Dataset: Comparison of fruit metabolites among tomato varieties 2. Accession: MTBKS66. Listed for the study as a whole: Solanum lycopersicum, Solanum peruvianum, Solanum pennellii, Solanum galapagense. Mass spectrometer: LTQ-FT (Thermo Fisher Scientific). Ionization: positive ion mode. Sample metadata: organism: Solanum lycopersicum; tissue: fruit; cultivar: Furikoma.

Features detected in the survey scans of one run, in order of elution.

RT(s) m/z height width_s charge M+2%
2895 810.885 8.6e3 12 - -
2895 1118.685 7.9e3 34 - -
2895 609.312 6.8e3 68 - -
2896 1139.585 5.7e3 24 - -
2896 784.555 4.9e3 24 - -
2902 758.504 4.9e3 17 - -
2903 381.036 2.5e4 65 - -
2903 266.233 1.5e4 35 - -
2903 1495.782 9.2e3 17 - -
2903 1123.721 8.1e3 12 - -
2903 772.568 5.2e3 17 - -
2907 757.543 7.4e3 51 - -
2908 424.364 1.2e4 16 - -
2910 1254.543 1.4e4 35 - -
2910 1119.689 5.9e3 28 - -
2910 811.442 4.9e3 12 - -
2915 1255.541 6.4e3 16 - -
2917 308.001 2.1e4 21 - -
2917 553.264 8.7e3 21 - -
2919 611.276 7.1e3 16 - -
2919 786.586 6.2e3 26 - -
2919 741.552 5.2e3 12 - -
2921 1103.708 9.8e3 7 - -
2921 811.402 8.6e3 83 - -
2921 235.176 8.0e3 60 - -
2922 378.040 3.9e4 9 - -
2922 309.998 2.3e4 86 - -
2922 658.512 1.5e4 19 - -
2922 540.940 1.2e4 18 - -
2922 1120.734 7.8e3 27 - -
2922 1160.761 7.8e3 23 - -
2924 266.233 1.7e4 44 - -
2924 1125.647 6.5e3 27 - -
2924 610.305 6.2e3 21 - -
2926 810.886 8.7e3 27 - -
2926 756.526 6.3e3 11 - -
2928 691.446 9.8e3 20 - -
2928 744.556 9.0e3 37 - -
2930 526.433 9.5e3 18 - -
2930 695.468 6.7e3 16 - -
2931 308.001 2.1e4 44 - -
2931 787.545 5.5e3 11 - -
2931 309.995 4.9e3 25 - -
2935 726.362 8.6e3 71 - -
2935 759.606 5.5e3 18 - -
2937 726.482 1.2e4 18 - -
2937 1102.664 4.6e3 14 - -
2937 758.508 4.6e3 18 - -
2938 615.408 7.7e3 20 - -
2938 236.187 6.8e3 9 - -
2940 382.030 1.6e4 34 - -
2942 378.039 4.2e4 39 - -
2942 746.566 8.2e3 37 - -
2942 754.544 7.9e3 18 - -
2942 611.278 6.7e3 14 - -
2942 540.623 5.1e3 14 - -
2942 738.491 4.1e3 7 - -
2944 1495.791 9.0e3 21 - -
2944 235.176 8.4e3 32 - -
2944 1140.625 6.6e3 20 - -
2944 757.543 5.7e3 14 - -
2947 381.036 2.3e4 30 - -
2949 570.459 1.9e4 30 - -
2949 1124.646 1.1e4 76 - -
2949 1255.539 8.7e3 16 - -
2949 381.032 6.3e3 30 - -
2951 249.206 1.2e4 55 - -
2951 818.416 1.0e4 67 - -
2951 811.608 9.5e3 39 - -
2951 810.955 3.8e3 12 - -
2953 756.541 1.4e4 30 - -
2953 702.539 1.2e4 28 - -
2953 695.468 9.6e3 12 - -
2954 744.556 7.6e3 18 - -
2954 738.480 6.7e3 16 - -
2956 271.188 4.1e3 11 - -
2958 1140.699 4.6e3 23 - -
2963 738.510 4.4e4 72 1 -
2963 810.885 6.0e3 34 - -
2963 610.214 4.6e3 16 - -
2965 1126.693 7.4e3 45 - -
2967 308.001 2.4e4 25 - -
2967 1159.756 8.7e3 78 - -
2968 540.604 1.5e4 28 - -
2968 810.437 1.0e4 80 - -
2970 610.260 5.4e3 16 - -
2972 540.958 6.5e3 27 - -
2974 381.036 2.0e4 13 - -
2974 759.558 1.6e4 45 - -
2974 311.995 8.4e3 9 - -
2974 376.023 6.6e3 55 - -
2974 810.450 5.3e3 11 - -
2976 810.939 7.3e3 47 - -
2979 614.486 1.8e4 62 - -
2979 482.406 1.6e4 25 - -
2979 382.030 1.5e4 13 - -
2979 336.327 1.4e4 13 - -
2979 609.312 6.6e3 29 - -
2981 309.998 2.4e4 31 - -
2981 1367.858 9.7e3 11 - -
2981 1118.687 9.4e3 65 - -
2981 757.542 7.2e3 36 - -
2981 740.510 3.9e3 18 - -
2983 608.269 7.6e3 16 - -
2983 311.996 7.3e3 9 - -
2985 438.380 1.2e4 42 - -
2987 381.036 2.4e4 18 - -
2987 470.358 1.0e4 63 - -
2987 1132.745 7.4e3 13 - -
2987 376.050 6.7e3 40 - -
2987 378.047 6.0e3 15 - -
2988 266.233 1.7e4 36 - -
2990 695.468 8.5e3 15 - -
2992 742.544 7.9e3 15 - -
2994 610.305 6.6e3 77 - -
2996 394.353 1.2e4 20 - -
2996 1070.858 6.4e3 11 - -
2996 611.278 6.3e3 11 - -
2996 784.556 4.8e3 9 - -
2998 936.666 1.3e4 60 - -
2998 1133.749 6.4e3 13 - -
2998 1102.665 4.2e3 13 - -
2999 237.188 7.0e3 15 - -
2999 608.269 6.1e3 20 - -
2999 378.020 4.7e3 44 - -
3001 308.001 2.0e4 18 - -
3001 757.585 9.1e3 65 - -
3001 772.562 5.0e3 18 - -
3005 526.433 1.8e4 33 - -
3007 381.036 2.1e4 16 - -
3007 1120.734 9.0e3 64 - -
3007 376.023 8.5e3 33 - -
3007 1159.756 8.0e3 7 - -
3007 1140.620 7.6e3 26 - -
3010 308.001 2.1e4 15 - -
3010 391.285 2.0e4 37 - -
3010 350.327 5.9e3 9 - -
3010 237.187 5.3e3 7 - -
3012 311.995 1.1e4 22 - -
3012 784.557 8.3e3 33 - -
3012 1123.720 8.2e3 88 - -
3012 1126.696 7.9e3 15 - -
3012 742.542 7.3e3 20 - -
3012 811.159 3.2e3 15 - -
3016 782.572 9.6e3 13 - -
3016 540.622 7.6e3 40 - -
3016 391.281 3.9e3 7 - -
3018 382.030 1.6e4 46 - -
3021 1142.663 6.6e3 13 - -
3023 811.608 1.1e4 81 - -
3023 999.564 1.0e4 33 - -
3023 1132.745 9.9e3 28 1 -
3023 540.957 5.7e3 15 - -
3025 732.556 1.4e4 48 - -
3025 249.206 1.4e4 115 - -
3025 429.373 1.1e4 18 - -
3025 469.348 8.3e3 143 - -
3025 610.304 5.1e3 11 - -
3027 376.042 4.3e4 321 1 100
3027 540.604 1.1e4 17 - -
3027 1101.662 8.0e3 217 - -
3029 377.047 9.0e3 50 - -
3029 810.375 6.8e3 13 - -
3032 1495.784 8.8e3 28 - -
3036 438.380 1.2e4 26 - -
3036 1159.757 1.0e4 41 - -
3036 235.176 9.1e3 55 - -
3036 429.373 9.0e3 15 - -
3036 376.050 5.9e3 28 - -
3036 1139.579 3.8e3 20 - -
3040 235.183 5.4e4 8 - -
3040 932.633 9.9e3 17 - -
3040 611.274 5.9e3 18 - -
3042 607.267 2.1e4 434 - -
3042 266.233 1.8e4 59 - -
3044 740.526 7.3e3 18 - -
3044 379.044 6.4e3 22 - -
3044 540.622 5.9e3 31 - -
3046 609.311 5.7e3 35 - -
3047 759.558 1.2e4 65 - -
3047 731.544 8.1e3 57 - -
3049 1495.787 1.1e4 13 - -
3049 1103.708 1.0e4 129 - -
3049 429.374 8.7e3 18 - -
3049 1255.542 7.8e3 29 - -
3051 673.483 1.3e4 110 - -
3051 553.264 1.0e4 31 - -
3053 308.001 2.2e4 33 - -
3053 782.571 1.1e4 11 - -
3053 810.437 8.8e3 69 - -
3053 1123.720 6.1e3 18 - -
3055 810.384 7.9e3 20 - -
3057 381.036 2.2e4 15 - -
3057 266.233 1.6e4 52 - -
3057 540.604 1.0e4 35 - -
3057 611.277 6.3e3 19 - -
3058 309.998 2.0e4 13 - -
3058 695.467 8.6e3 50 - -
3058 1118.688 7.6e3 18 1 -
3060 786.607 4.8e4 183 - -
